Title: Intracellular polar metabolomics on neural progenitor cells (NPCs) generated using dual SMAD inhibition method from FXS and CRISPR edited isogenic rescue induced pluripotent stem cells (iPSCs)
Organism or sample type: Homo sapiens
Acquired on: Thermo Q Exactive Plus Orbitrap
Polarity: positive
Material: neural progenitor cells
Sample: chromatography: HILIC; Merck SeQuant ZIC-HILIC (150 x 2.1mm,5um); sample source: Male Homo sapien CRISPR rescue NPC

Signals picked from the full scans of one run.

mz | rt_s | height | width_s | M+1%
268.092 | 870 | 3.9e4 | 17 | -
128.107 | 872 | 3.8e4 | 38 | -
75.058 | 873 | 4.5e4 | 46 | -
200.058 | 873 | 3.5e4 | 16 | -
120.024 | 873 | 3.5e4 | 22 | -
120.066 | 875 | 5.8e4 | 46 | -
103.087 | 875 | 4.3e4 | 74 | -
156.042 | 876 | 8.5e4 | 91 | -
106.100 | 876 | 4.8e4 | 25 | -
150.055 | 876 | 4.6e4 | 106 | -
175.090 | 876 | 3.6e4 | 17 | -
178.072 | 878 | 4.7e4 | 100 | -
285.200 | 878 | 4.5e4 | 87 | -
89.073 | 878 | 4.1e4 | 12 | -
124.112 | 878 | 3.7e4 | 35 | -
180.138 | 878 | 3.6e4 | 16 | -
621.067 | 879 | 1.1e5 | 30 | -
618.574 | 879 | 6.6e4 | 16 | -
830.505 | 879 | 5.9e4 | 9 | -
147.084 | 879 | 3.9e4 | 19 | -
280.186 | 879 | 3.7e4 | 7 | -
618.448 | 881 | 7.0e4 | 32 | -
206.067 | 881 | 4.5e4 | 85 | -
185.128 | 881 | 3.7e4 | 6 | -
618.323 | 882 | 1.6e5 | 16 | -
212.087 | 882 | 4.6e4 | 19 | -
122.086 | 882 | 4.2e4 | 9 | -
128.090 | 882 | 3.4e4 | 26 | -
830.589 | 884 | 5.3e4 | 19 | -
148.108 | 884 | 5.1e4 | 126 | -
145.049 | 884 | 5.0e4 | 48 | -
744.860 | 885 | 9.1e4 | 26 | -
766.698 | 885 | 4.7e4 | 12 | -
154.050 | 885 | 3.5e4 | 13 | -
222.112 | 886 | 6.4e4 | 49 | -
313.175 | 886 | 4.7e4 | 58 | -
120.081 | 886 | 3.8e4 | 46 | -
208.133 | 888 | 3.9e4 | 13 | -
210.134 | 888 | 3.2e4 | 17 | -
993.303 | 889 | 9.2e4 | 22 | -
193.122 | 889 | 4.4e4 | 28 | -
172.112 | 889 | 3.6e4 | 12 | -
175.108 | 889 | 3.1e4 | 9 | -
744.770 | 891 | 8.8e4 | 16 | -
279.101 | 891 | 4.2e4 | 17 | -
123.059 | 892 | 5.1e4 | 29 | -
823.928 | 892 | 5.0e4 | 52 | -
124.044 | 892 | 3.9e4 | 57 | -
206.025 | 894 | 6.1e4 | 32 | -
88.079 | 894 | 5.6e4 | 29 | -
161.128 | 894 | 4.6e4 | 59 | -
117.139 | 894 | 4.1e4 | 13 | -
198.079 | 895 | 4.6e4 | 16 | -
180.138 | 895 | 3.6e4 | 35 | -
154.122 | 897 | 3.5e4 | 10 | -
152.107 | 897 | 3.3e4 | 9 | -
210.112 | 899 | 5.3e4 | 33 | -
134.071 | 899 | 3.8e4 | 12 | -
268.118 | 901 | 5.2e4 | 38 | -
712.147 | 902 | 8.9e4 | 14 | -
217.950 | 902 | 4.6e4 | 30 | -
706.655 | 904 | 5.4e4 | 17 | -
280.186 | 904 | 4.9e4 | 22 | -
164.070 | 904 | 4.8e4 | 30 | -
142.106 | 904 | 4.4e4 | 117 | -
112.040 | 904 | 4.1e4 | 29 | -
429.278 | 905 | 5.5e4 | 156 | -
197.128 | 905 | 4.8e4 | 54 | -
714.642 | 907 | 5.5e4 | 12 | -
128.143 | 908 | 5.1e4 | 39 | -
145.049 | 908 | 4.3e4 | 12 | -
198.112 | 908 | 3.9e4 | 14 | -
117.139 | 908 | 3.3e4 | 26 | -
146.165 | 910 | 4.7e4 | 16 | -
251.160 | 910 | 4.3e4 | 35 | -
115.050 | 910 | 4.1e4 | 33 | -
200.058 | 910 | 3.3e4 | 10 | -
215.157 | 910 | 3.3e4 | 26 | -
125.060 | 910 | 3.1e4 | 22 | -
744.587 | 911 | 7.0e4 | 65 | -
268.186 | 911 | 4.3e4 | 20 | -
137.107 | 911 | 3.9e4 | 9 | -
618.449 | 913 | 6.5e4 | 14 | -
200.092 | 913 | 4.9e4 | 78 | -
106.100 | 913 | 4.4e4 | 20 | -
152.082 | 913 | 4.3e4 | 10 | -
617.697 | 914 | 7.4e4 | 20 | -
779.609 | 914 | 7.3e4 | 12 | -
118.082 | 914 | 7.2e4 | 43 | -
994.105 | 914 | 5.8e4 | 28 | -
184.097 | 914 | 3.9e4 | 36 | -
124.112 | 914 | 3.5e4 | 16 | -
117.066 | 914 | 3.4e4 | 10 | -
193.122 | 915 | 3.7e4 | 19 | -
75.058 | 917 | 5.3e4 | 10 | -
88.079 | 918 | 4.9e4 | 10 | -
195.088 | 918 | 4.0e4 | 10 | -
766.852 | 920 | 4.5e4 | 12 | -
250.093 | 921 | 5.2e4 | 26 | -
209.149 | 921 | 4.7e4 | 13 | -
168.102 | 921 | 4.4e4 | 71 | -
192.113 | 921 | 4.0e4 | 17 | -
150.027 | 921 | 3.4e4 | 17 | -
208.133 | 921 | 3.4e4 | 20 | -
209.092 | 923 | 5.3e4 | 90 | -
147.068 | 923 | 4.4e4 | 57 | -
166.064 | 923 | 4.4e4 | 38 | -
340.267 | 923 | 4.2e4 | 10 | -
621.819 | 924 | 9.2e4 | 29 | -
705.793 | 924 | 6.2e4 | 28 | -
148.116 | 924 | 4.5e4 | 22 | -
331.944 | 924 | 3.5e4 | 12 | -
744.678 | 926 | 5.8e4 | 20 | -
823.594 | 926 | 5.2e4 | 17 | -
89.073 | 926 | 4.6e4 | 7 | -
81.070 | 926 | 3.8e4 | 28 | -
78.865 | 926 | 3.2e4 | 30 | -
706.511 | 927 | 8.2e4 | 42 | -
123.060 | 927 | 6.0e4 | 33 | -
823.425 | 927 | 4.6e4 | 12 | -
170.117 | 927 | 4.4e4 | 62 | -
178.086 | 927 | 4.2e4 | 19 | -
358.233 | 927 | 3.9e4 | 6 | -
191.081 | 928 | 3.9e4 | 28 | -
714.642 | 930 | 7.2e4 | 17 | -
183.079 | 930 | 4.9e4 | 9 | -
109.101 | 930 | 4.2e4 | 28 | -
179.118 | 930 | 3.8e4 | 64 | -
128.107 | 930 | 3.6e4 | 19 | -
617.697 | 931 | 6.6e4 | 14 | -
164.070 | 931 | 4.9e4 | 33 | -
152.082 | 931 | 3.7e4 | 16 | -
196.107 | 931 | 3.2e4 | 14 | -
154.097 | 933 | 5.0e4 | 10 | -
285.200 | 933 | 4.4e4 | 36 | -
101.116 | 933 | 4.0e4 | 35 | -
334.961 | 933 | 3.8e4 | 28 | -
119.086 | 934 | 1.3e5 | 133 | -
118.082 | 934 | 7.7e4 | 51 | -
123.051 | 934 | 5.8e4 | 120 | -
394.884 | 934 | 5.1e4 | 25 | -
120.066 | 934 | 5.0e4 | 58 | -
140.997 | 934 | 4.1e4 | 23 | -
285.180 | 934 | 3.5e4 | 7 | -
152.107 | 936 | 3.5e4 | 12 | -
710.793 | 937 | 8.3e4 | 28 | -
714.475 | 937 | 7.3e4 | 10 | 91
123.060 | 937 | 6.1e4 | 19 | -
122.060 | 937 | 4.2e4 | 23 | -
240.142 | 937 | 4.1e4 | 58 | -
186.112 | 937 | 3.7e4 | 16 | -
317.934 | 939 | 3.7e4 | 10 | -
163.144 | 939 | 3.4e4 | 17 | -
212.105 | 940 | 5.7e4 | 77 | -
136.067 | 940 | 5.0e4 | 36 | -
235.913 | 940 | 4.7e4 | 46 | -
184.108 | 940 | 4.4e4 | 143 | -
189.160 | 940 | 4.3e4 | 17 | -
175.090 | 940 | 3.0e4 | 12 | -
122.086 | 941 | 5.1e4 | 55 | -
122.096 | 941 | 4.4e4 | 19 | -
178.134 | 941 | 4.4e4 | 16 | -
124.112 | 941 | 4.3e4 | 13 | -
830.755 | 943 | 7.3e4 | 12 | -
268.119 | 943 | 5.4e4 | 42 | -
206.067 | 943 | 4.1e4 | 39 | -
994.105 | 944 | 7.1e4 | 19 | -
110.097 | 944 | 4.2e4 | 64 | -
119.086 | 946 | 1.4e5 | 10 | -
714.642 | 946 | 6.6e4 | 14 | -
122.086 | 946 | 4.7e4 | 17 | -
172.169 | 946 | 4.4e4 | 26 | -
128.090 | 946 | 3.8e4 | 20 | -
712.077 | 949 | 5.5e4 | 19 | -
452.880 | 949 | 4.4e4 | 14 | -
179.118 | 950 | 5.1e4 | 14 | -
198.080 | 950 | 4.9e4 | 30 | -
128.143 | 950 | 4.5e4 | 17 | -
154.050 | 952 | 4.7e4 | 9 | -
193.122 | 952 | 4.7e4 | 7 | -
112.040 | 952 | 4.5e4 | 29 | -
621.944 | 953 | 4.5e4 | 16 | -
148.116 | 953 | 4.0e4 | 12 | -
160.116 | 953 | 3.8e4 | 41 | -
280.162 | 953 | 3.5e4 | 9 | -
109.101 | 955 | 4.8e4 | 28 | -
103.956 | 956 | 5.9e4 | 72 | -
178.035 | 956 | 4.5e4 | 41 | -
178.072 | 956 | 4.5e4 | 58 | -
376.873 | 956 | 3.4e4 | 13 | -
993.504 | 957 | 1.5e5 | 7 | -
144.043 | 957 | 3.4e4 | 16 | -
147.984 | 959 | 3.9e4 | 43 | -
120.081 | 959 | 3.1e4 | 14 | -
191.081 | 960 | 4.1e4 | 17 | -
81.070 | 960 | 3.5e4 | 10 | -
105.045 | 960 | 3.3e4 | 17 | -
248.113 | 962 | 5.1e4 | 25 | -
233.914 | 962 | 5.1e4 | 52 | -
206.067 | 962 | 4.7e4 | 17 | -
313.175 | 962 | 4.2e4 | 32 | -
150.055 | 962 | 4.0e4 | 19 | -
183.078 | 965 | 4.2e4 | 12 | -
163.075 | 965 | 4.2e4 | 25 | -
170.117 | 965 | 3.9e4 | 25 | -
186.112 | 965 | 3.7e4 | 16 | -
714.724 | 966 | 1.0e5 | 41 | -
121.076 | 966 | 3.9e4 | 9 | -
100.040 | 968 | 4.6e4 | 88 | -
166.064 | 968 | 4.1e4 | 25 | -
195.088 | 968 | 3.2e4 | 13 | -
122.097 | 969 | 4.4e4 | 13 | -
154.123 | 969 | 3.8e4 | 16 | -
215.157 | 970 | 3.3e4 | 6 | -
147.068 | 972 | 4.3e4 | 48 | -
175.108 | 972 | 4.3e4 | 12 | -
248.077 | 972 | 4.1e4 | 12 | -
365.206 | 972 | 3.6e4 | 22 | -
152.107 | 973 | 4.8e4 | 20 | -
136.067 | 973 | 3.6e4 | 7 | -
123.060 | 975 | 5.4e4 | 12 | -
154.097 | 976 | 4.9e4 | 22 | -
107.070 | 981 | 3.9e4 | 10 | -
112.040 | 981 | 3.2e4 | 12 | -
